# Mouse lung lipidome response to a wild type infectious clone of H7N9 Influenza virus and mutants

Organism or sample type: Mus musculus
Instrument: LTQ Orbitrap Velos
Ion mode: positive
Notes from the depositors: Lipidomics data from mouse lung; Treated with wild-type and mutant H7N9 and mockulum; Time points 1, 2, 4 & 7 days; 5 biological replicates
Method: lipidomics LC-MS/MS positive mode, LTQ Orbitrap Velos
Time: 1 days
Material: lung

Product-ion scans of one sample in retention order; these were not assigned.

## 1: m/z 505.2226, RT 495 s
259.2778;258 | 447.1190;428 | 449.2266;460 | 457.8401;260 | 460.2579;634 | 470.1236;298 | 486.3017;280 | 487.2368;1000 |
488.2394;944 | 489.2708;291

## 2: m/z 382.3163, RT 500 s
175.0465;1000 | 255.1694;82 | 284.3475;55 | 319.2320;344 | 337.2152;598 | 337.9642;53 | 339.3329;52 | 347.3185;130 |
364.2102;412 | 365.2520;312

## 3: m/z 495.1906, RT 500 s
127.0155;89 | 179.0465;90 | 181.0260;331 | 195.0415;117 | 209.0571;69 | 283.1095;188 | 313.1199;528 | 369.1828;949 |
439.1280;1000 | 495.1901;690

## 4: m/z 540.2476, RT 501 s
127.0156;128 | 179.0467;137 | 181.0260;420 | 195.0416;178 | 227.0468;87 | 283.1095;220 | 313.1203;666 | 369.1830;989 |
439.1282;1000 | 495.1905;749

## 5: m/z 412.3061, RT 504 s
145.0347;472 | 191.1277;923 | 209.1657;293 | 233.1473;265 | 251.1993;313 | 349.1822;409 | 353.2501;487 | 367.2128;1000 |
394.1967;704 | 395.3332;506

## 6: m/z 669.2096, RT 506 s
484.3197;1000 | 496.1714;170 | 547.4746;249 | 571.6073;215 | 582.3948;260 | 605.7975;178 | 611.1897;306 | 624.2905;203 |
650.6862;321 | 651.4348;634

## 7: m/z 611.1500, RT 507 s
147.1169;101 | 221.0841;99 | 285.0096;90 | 286.0097;63 | 355.0697;231 | 356.0705;318 | 423.0004;889 | 499.0311;112 |
555.0940;923 | 611.1564;1000

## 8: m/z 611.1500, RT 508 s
355.0586;135 | 356.0701;215 | 555.1192;1000 | 556.0240;56

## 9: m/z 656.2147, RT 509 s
199.1191;351 | 471.4103;375 | 546.7458;355 | 557.2479;316 | 575.3740;350 | 593.4760;666 | 600.0037;528 | 611.3679;805 |
637.6809;406 | 638.5496;1000

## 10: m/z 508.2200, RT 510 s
122.0119;205 | 307.2898;37 | 421.3208;211 | 427.2218;69 | 445.2038;111 | 463.1617;1000 | 472.3831;39 | 489.5693;50 |
490.3527;284 | 491.4160;48

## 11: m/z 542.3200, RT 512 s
183.9918;235 | 479.3627;72 | 481.2640;33 | 496.2653;93 | 497.2239;1000 | 524.3237;612 | 525.3807;91

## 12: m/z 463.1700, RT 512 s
275.0081;254 | 351.0395;229 | 407.1022;1000 | 463.1648;368

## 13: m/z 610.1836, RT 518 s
149.0449;183 | 221.0842;319 | 239.0948;143 | 281.0512;197 | 285.0097;381 | 299.0619;215 | 355.0699;1000 | 400.9851;138 |
415.0371;94 | 418.9953;73

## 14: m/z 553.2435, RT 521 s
407.3361;63 | 413.0040;165 | 479.3093;77 | 490.2913;147 | 495.3271;1000 | 496.2086;72 | 508.5085;130 | 521.4189;128 |
535.2904;511 | 536.3783;155

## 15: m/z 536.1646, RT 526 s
149.0448;625 | 167.0552;121 | 184.0731;189 | 223.0634;118 | 281.0512;815 | 299.0617;1000 | 341.0178;121 | 344.9760;252 |
359.0284;167 | 415.0366;408

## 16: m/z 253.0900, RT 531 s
151.1279;95 | 169.1507;81 | 176.9994;115 | 193.1133;158 | 195.0663;282 | 207.2328;132 | 209.1133;90 | 211.0607;484 |
217.2190;198 | 235.2250;1000

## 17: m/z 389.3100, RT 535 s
85.0895;97 | 144.9669;114 | 312.1753;205 | 329.1229;114 | 330.2136;252 | 331.1326;69 | 332.1071;310 | 333.1170;1000 |
344.1334;120 | 371.1753;114

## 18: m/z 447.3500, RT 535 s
127.0503;47 | 149.0234;221 | 184.8312;59 | 201.1971;55 | 255.2122;121 | 268.0976;61 | 273.2211;711 | 298.6824;48 |
391.1065;1000

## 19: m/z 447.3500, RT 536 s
141.0307;646 | 149.0027;87 | 273.2091;435 | 289.0678;1000 | 307.2513;357 | 391.1513;389 | 402.0909;101 | 429.3216;168 |
430.3804;178 | 431.0630;798

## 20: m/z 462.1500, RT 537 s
399.2167;75 | 405.0425;65 | 406.2037;209 | 407.1621;136 | 417.3740;42 | 445.0250;1000 | 445.7553;43

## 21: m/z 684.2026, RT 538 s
149.0450;466 | 221.0842;392 | 225.0429;481 | 239.0949;168 | 281.0514;152 | 285.0097;358 | 299.0624;164 | 341.0181;698 |
355.0694;264 | 359.0288;1000

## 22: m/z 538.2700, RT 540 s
281.0116;86 | 282.0668;45 | 283.0347;125 | 493.2354;54 | 505.1411;464 | 520.4015;392 | 521.1823;1000

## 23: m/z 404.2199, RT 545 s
169.1941;122 | 241.2698;118 | 323.2828;122 | 325.2782;168 | 341.2381;971 | 344.1725;167 | 359.1938;1000 | 372.2505;100 |
386.3236;427 | 387.2780;440

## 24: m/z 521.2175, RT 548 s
400.2337;178 | 439.0866;185 | 458.2739;238 | 461.3065;212 | 465.2538;321 | 475.3940;177 | 485.2357;281 | 502.6139;607 |
503.4077;1000 | 504.2389;314

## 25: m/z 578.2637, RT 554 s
393.0760;105 | 449.1003;1000 | 449.7772;40 | 494.2005;173 | 533.2075;89 | 560.2810;34

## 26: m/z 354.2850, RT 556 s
103.0634;1000 | 175.0401;787 | 309.2970;42 | 336.2470;85 | 337.2392;351

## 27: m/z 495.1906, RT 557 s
127.0155;99 | 179.0467;114 | 181.0259;324 | 195.0415;108 | 209.0571;71 | 283.1091;202 | 313.1200;568 | 369.1828;964 |
439.1280;1000 | 495.1900;725

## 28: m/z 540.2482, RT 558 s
181.0258;43 | 283.1090;40 | 313.1198;118 | 369.1828;349 | 439.1280;551 | 495.1902;1000

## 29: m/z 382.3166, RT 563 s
102.9920;1000 | 175.0126;646 | 301.2889;114 | 319.1962;125 | 337.1950;668 | 338.3932;77 | 347.2560;84 | 350.3329;79 |
364.1792;732 | 365.2767;242

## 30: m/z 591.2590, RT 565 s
355.3392;206 | 515.3833;240 | 517.4863;253 | 528.2225;218 | 531.1573;167 | 533.4512;301 | 546.0322;281 | 559.4871;271 |
573.3643;1000 | 574.2279;248

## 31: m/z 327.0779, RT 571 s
105.0018;413 | 174.9465;111 | 213.1203;47 | 250.9042;1000 | 267.1511;127 | 281.2520;54 | 285.0875;47 | 291.2631;159 |
309.1779;406 | 310.2318;48

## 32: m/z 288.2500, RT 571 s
106.0863;1000 | 177.0676;38 | 178.0707;128 | 227.2005;399 | 270.2427;51 | 288.2529;211

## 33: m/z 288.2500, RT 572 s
88.0389;129 | 106.0231;1000 | 227.1842;271 | 270.2612;116 | 271.1514;92

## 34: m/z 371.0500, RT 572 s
116.9680;134 | 195.0358;1000 | 268.9495;78 | 310.9968;96 | 329.0074;107 | 353.0437;43 | 371.0547;49

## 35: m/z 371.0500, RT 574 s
129.0161;268 | 147.1201;216 | 195.0125;153 | 241.0754;316 | 259.1267;1000 | 311.1412;141 | 315.0746;217 | 329.0558;735 |
353.2023;245 | 355.1008;336

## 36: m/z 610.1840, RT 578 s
149.0448;169 | 221.0844;274 | 239.0949;129 | 281.0511;183 | 285.0098;308 | 299.0620;203 | 355.0700;1000 | 400.9852;130 |
415.0363;90 | 418.9948;55

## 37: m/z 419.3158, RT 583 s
85.0984;165 | 127.1070;863 | 149.0927;112 | 265.2734;116 | 275.0999;1000 | 293.1849;398 | 358.9873;110 | 374.2865;244 |
401.2086;337 | 402.1996;156

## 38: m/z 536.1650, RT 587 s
149.0449;636 | 167.0555;132 | 221.0844;127 | 223.0635;104 | 281.0513;828 | 299.0620;1000 | 341.0182;108 | 344.9762;270 |
359.0289;151 | 415.0368;401

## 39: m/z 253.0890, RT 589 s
169.0265;50 | 176.9883;64 | 193.0988;194 | 195.1289;401 | 197.1693;131 | 207.1353;215 | 210.9934;490 | 217.1271;247 |
225.1319;63 | 235.0708;1000

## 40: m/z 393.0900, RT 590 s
109.1016;24 | 155.0102;118 | 163.0166;24 | 333.2060;30 | 337.0234;659 | 393.0862;1000

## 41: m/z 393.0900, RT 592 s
148.9554;56 | 154.9248;263 | 239.1754;61 | 280.2533;63 | 330.2473;67 | 333.3284;221 | 334.2375;92 | 336.9771;1000 |
357.2834;67 | 375.3416;193

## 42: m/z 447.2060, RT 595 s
99.1231;32 | 141.0410;145 | 273.2000;65 | 289.0795;195 | 307.1776;59 | 311.2124;64 | 353.1574;669 | 391.1016;1000 |
429.3571;50 | 431.0599;186

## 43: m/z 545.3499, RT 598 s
404.3507;221 | 440.2580;129 | 482.4040;406 | 485.3268;195 | 487.2898;273 | 489.3530;150 | 500.4428;360 | 527.2829;1000 |
528.3199;429 | 539.4536;132

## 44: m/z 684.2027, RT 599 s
149.0449;360 | 221.0843;443 | 225.0428;319 | 239.0945;143 | 285.0106;210 | 299.0622;146 | 341.0183;643 | 355.0699;577 |
359.0286;1000 | 429.0887;364

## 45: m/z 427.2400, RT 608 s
101.0597;476 | 111.0441;1000 | 113.8960;35 | 125.1408;35 | 129.0547;671 | 147.0649;79 | 204.1250;33 | 269.2107;116 |
276.0388;42 | 383.7802;39

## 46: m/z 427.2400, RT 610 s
111.0791;54 | 128.9538;171 | 141.1879;33 | 269.1832;1000 | 287.2318;234 | 382.3397;39 | 409.4134;58 | 410.4261;88

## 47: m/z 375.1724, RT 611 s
263.0469;490 | 319.1097;1000 | 375.1725;512

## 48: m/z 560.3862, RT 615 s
184.0323;70 | 430.2932;69 | 461.2956;302 | 479.2577;94 | 487.4251;70 | 497.2265;165 | 501.1855;96 | 515.3121;213 |
542.2858;1000 | 543.3926;304

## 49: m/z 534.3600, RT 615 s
375.1732;112 | 376.1754;477 | 377.1784;582 | 431.2320;31 | 432.2375;410 | 433.2404;1000 | 474.8700;42 | 488.3021;102 |
489.3038;679 | 534.3614;213

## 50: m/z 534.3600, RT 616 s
432.2793;80 | 433.2663;182 | 488.3575;186 | 489.3186;1000 | 489.9435;50

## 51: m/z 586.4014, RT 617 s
431.3545;102 | 487.3452;1000 | 488.9793;143 | 523.3397;475 | 526.2261;375 | 541.2667;303 | 545.2897;120 | 568.3445;829 |
569.3806;392 | 578.0761;104

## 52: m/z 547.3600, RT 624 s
362.3492;130 | 405.3340;80 | 471.2548;61 | 484.1002;96 | 487.3869;247 | 488.3866;150 | 502.3596;1000 | 512.3073;69 |
529.3229;391 | 530.1121;200

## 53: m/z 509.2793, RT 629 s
184.0667;5 | 337.2444;6 | 422.2328;5 | 446.2545;6 | 453.2018;159 | 454.1924;36 | 464.2700;16 | 491.4888;10 |
492.2576;5 | 509.2759;1000

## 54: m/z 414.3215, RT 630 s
111.1284;167 | 137.1029;136 | 145.0142;316 | 193.2430;445 | 211.1600;1000 | 217.1954;208 | 235.1805;194 | 351.3259;160 |
355.2699;667 | 369.2729;338

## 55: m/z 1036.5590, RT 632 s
536.3804;365 | 631.4617;422 | 697.8886;747 | 748.5604;563 | 851.0696;646 | 917.7964;499 | 932.3972;458 | 989.0582;604 |
990.7515;635 | 1018.5334;1000

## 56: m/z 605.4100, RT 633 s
546.3934;192 | 547.3516;1000

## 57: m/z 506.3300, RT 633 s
321.1153;53 | 353.1868;192 | 375.1741;91 | 376.1753;658 | 377.1786;1000 | 405.1582;81 | 432.2373;146 | 433.2405;550 |
461.2214;713 | 489.3035;150

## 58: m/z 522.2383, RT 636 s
337.1407;36 | 449.0917;1000 | 459.0773;48 | 466.2048;91 | 477.3847;39 | 503.3230;91 | 504.5168;365 | 505.2302;388

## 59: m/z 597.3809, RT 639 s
505.9061;110 | 513.0836;159 | 537.3502;195 | 541.2858;395 | 542.4835;167 | 551.8938;224 | 552.6677;132 | 559.8657;135 |
579.4434;1000 | 580.2585;154

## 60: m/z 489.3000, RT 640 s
319.1096;38 | 320.1133;121 | 321.1159;133 | 375.1733;96 | 376.1756;585 | 377.1784;1000 | 432.2365;42 | 433.2423;162

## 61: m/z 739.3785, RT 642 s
463.4673;201 | 537.4772;183 | 598.6663;189 | 599.2808;202 | 641.7119;453 | 652.2155;221 | 679.5698;360 | 681.5399;221 |
695.5349;322 | 721.5260;1000

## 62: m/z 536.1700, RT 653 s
149.0449;481 | 221.0844;115 | 223.0635;102 | 281.0512;877 | 299.0618;1000 | 341.0179;99 | 344.9763;131 | 359.0285;173 |
415.0366;654 | 503.1069;106

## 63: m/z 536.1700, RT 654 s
281.0077;252 | 490.3206;75 | 491.2945;68 | 503.1060;344 | 519.0950;1000 | 519.7908;40

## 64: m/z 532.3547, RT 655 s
319.1095;45 | 375.1724;1000 | 431.2348;783 | 487.2973;271 | 532.3551;48

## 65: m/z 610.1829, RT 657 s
149.0448;190 | 221.0842;322 | 239.0949;143 | 266.9986;78 | 281.0514;160 | 285.0097;342 | 299.0617;189 | 355.0698;1000 |
400.9848;137 | 415.0363;96

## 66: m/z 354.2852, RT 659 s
103.0276;1000 | 175.0675;685 | 255.1794;31 | 309.1804;90 | 336.4108;109 | 337.2270;384

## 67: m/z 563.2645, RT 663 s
339.3943;242 | 455.8672;155 | 503.2371;208 | 506.2760;174 | 507.2857;688 | 517.4542;173 | 518.3737;471 | 545.3980;1000 |
546.4990;272 | 563.2599;418

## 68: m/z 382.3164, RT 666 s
103.0776;1000 | 175.0157;459 | 279.0735;39 | 319.2276;95 | 324.1415;52 | 326.2985;53 | 337.2595;538 | 347.3094;42 |
364.2374;356 | 365.1582;138

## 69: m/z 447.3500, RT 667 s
85.0824;152 | 99.1346;135 | 141.1476;696 | 289.1990;830 | 307.1620;258 | 311.2317;1000 | 402.3793;132 | 429.2823;256 |
430.3641;123 | 431.0772;588

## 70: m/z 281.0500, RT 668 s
165.1864;73 | 206.0595;76 | 207.1891;90 | 221.1441;99 | 223.2170;92 | 225.1523;74 | 245.2086;253 | 246.2445;102 |
263.1512;1000 | 264.1590;81

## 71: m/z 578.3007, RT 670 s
123.1184;183 | 237.2117;221 | 265.3206;198 | 322.1081;235 | 455.6881;148 | 515.3882;316 | 520.2324;172 | 533.3735;647 |
560.3684;1000 | 561.2589;472

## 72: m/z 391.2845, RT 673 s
71.1014;166 | 113.0754;355 | 148.9621;989 | 166.9827;210 | 261.0170;266 | 279.1075;1000 | 373.2696;76

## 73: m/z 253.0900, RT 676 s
137.0523;79 | 175.1252;62 | 177.1559;72 | 192.9933;100 | 195.0822;254 | 197.1983;105 | 207.2024;190 | 211.0301;491 |
217.2335;208 | 235.1704;1000

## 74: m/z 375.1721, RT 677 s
263.0470;505 | 319.1098;1000 | 375.1725;533

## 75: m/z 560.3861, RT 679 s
181.1042;130 | 403.3787;160 | 437.7710;135 | 479.1606;158 | 487.2553;236 | 497.3008;544 | 504.2467;171 | 515.4124;1000 |
542.3510;735 | 543.2892;219

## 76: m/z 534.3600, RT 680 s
195.0030;39 | 375.1734;125 | 376.1752;503 | 377.1785;538 | 431.2350;38 | 432.2374;470 | 433.2406;1000 | 488.2991;115 |
489.3036;774 | 534.3620;236

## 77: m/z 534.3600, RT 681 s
432.2409;86 | 433.2150;172 | 488.3495;190 | 489.2881;1000 | 489.9479;53

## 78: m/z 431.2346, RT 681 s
97.0648;37 | 98.9842;1000 | 177.1272;42 | 208.9530;193 | 210.9501;105 | 263.0467;72 | 319.1095;500 | 361.0265;63 |
375.1721;667 | 395.2946;98

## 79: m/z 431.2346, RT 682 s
318.9232;60 | 320.9190;117 | 375.1639;1000 | 395.2582;109 | 413.3047;86

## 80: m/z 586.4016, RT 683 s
431.2849;109 | 487.2823;601 | 488.2316;131 | 505.3983;89 | 522.3672;92 | 523.4093;366 | 526.3204;313 | 527.3209;104 |
568.2532;433 | 569.4136;1000

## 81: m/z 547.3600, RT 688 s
362.2630;231 | 405.3837;93 | 442.2820;109 | 471.1487;100 | 487.1914;116 | 501.4076;89 | 502.3622;1000 | 529.1954;640 |
530.3922;105 | 538.5897;102

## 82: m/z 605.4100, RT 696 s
265.2001;39 | 546.3404;163 | 547.3354;1000 | 587.3496;61

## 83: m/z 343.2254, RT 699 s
105.0333;115 | 105.0704;55 | 240.2316;64 | 281.1286;45 | 306.0517;42 | 325.2134;303 | 325.2516;48 | 326.9850;88 |
339.8189;44 | 343.2257;1000

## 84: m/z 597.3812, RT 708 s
355.2766;206 | 449.2483;1000 | 494.3423;421 | 509.3884;244 | 534.3635;393 | 539.7357;286 | 541.3237;242 | 551.3661;190 |
552.5967;317 | 579.4170;692

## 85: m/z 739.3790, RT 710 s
545.4038;282 | 554.6565;705 | 568.6150;261 | 655.0934;261 | 679.4348;753 | 681.7263;628 | 703.5703;256 | 718.1046;353 |
721.5271;1000 | 722.6282;339

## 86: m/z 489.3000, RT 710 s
134.1715;34 | 320.1133;115 | 321.1147;113 | 365.0938;38 | 375.1698;84 | 376.1756;551 | 377.1780;1000 | 400.9788;43 |
432.2382;71 | 433.2408;253

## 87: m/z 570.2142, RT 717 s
293.2868;45 | 385.2739;345 | 449.1528;722 | 465.2058;35 | 483.5062;43 | 507.4084;61 | 525.5061;79 | 552.3188;470 |
553.2253;1000 | 553.9279;45

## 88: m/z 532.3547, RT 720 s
319.1093;43 | 375.1725;1000 | 431.2349;775 | 487.2972;262 | 532.3552;41

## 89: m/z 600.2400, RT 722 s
337.0236;33 | 393.0862;787 | 394.0882;44 | 395.0930;55 | 449.1490;1000 | 450.1501;59 | 451.1607;188 | 600.2424;46

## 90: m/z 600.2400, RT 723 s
449.1239;1000 | 450.0885;98 | 451.1438;216 | 494.1866;339 | 496.2090;42 | 555.1119;254 | 583.4597;43

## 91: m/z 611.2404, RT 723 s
149.0448;653 | 221.0841;754 | 222.0842;298 | 281.0518;307 | 285.0092;1000 | 286.0096;732 | 299.0614;361 | 355.0695;557 |
356.0705;820 | 401.9854;307

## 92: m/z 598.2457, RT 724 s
260.9918;54 | 337.0237;35 | 338.0298;42 | 393.0864;665 | 394.0898;823 | 449.1491;390 | 450.1519;1000

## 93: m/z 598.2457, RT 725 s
449.1759;420 | 450.1676;1000 | 494.2999;107 | 495.2196;329 | 553.2262;41 | 554.2227;186 | 581.3779;43

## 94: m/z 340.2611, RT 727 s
74.0741;1000 | 267.2385;95 | 280.1153;51 | 295.1074;310 | 296.2272;61 | 298.2386;50 | 304.1992;75 | 312.0784;54 |
322.2813;406 | 323.2988;109

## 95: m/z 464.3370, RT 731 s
158.9866;121 | 173.1104;121 | 243.1420;347 | 298.1826;134 | 334.2230;112 | 401.2557;131 | 408.1289;917 | 419.3976;454 |
446.2527;372 | 447.1412;1000

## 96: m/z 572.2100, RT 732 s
351.3672;48 | 387.2705;327 | 431.3295;43 | 449.2259;296 | 451.1488;62 | 509.3483;63 | 526.7115;51 | 527.3804;129 |
554.4088;391 | 555.3763;1000

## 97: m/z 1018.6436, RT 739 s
531.3178;685 | 532.2836;482 | 716.6077;241 | 729.5010;223 | 900.5619;269 | 931.5923;299 | 947.6552;319 | 955.4963;259 |
990.8265;323 | 1000.7311;1000

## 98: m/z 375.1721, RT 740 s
263.0471;490 | 319.1099;1000 | 375.1727;517

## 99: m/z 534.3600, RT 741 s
320.1104;50 | 375.1720;201 | 376.1753;795 | 377.1786;950 | 431.2314;51 | 432.2385;401 | 433.2409;1000 | 488.3000;51 |
489.3047;401 | 534.3615;63

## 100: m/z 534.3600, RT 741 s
432.2870;125 | 433.2614;182 | 487.4359;38 | 488.3986;441 | 489.3188;1000 | 489.9615;56
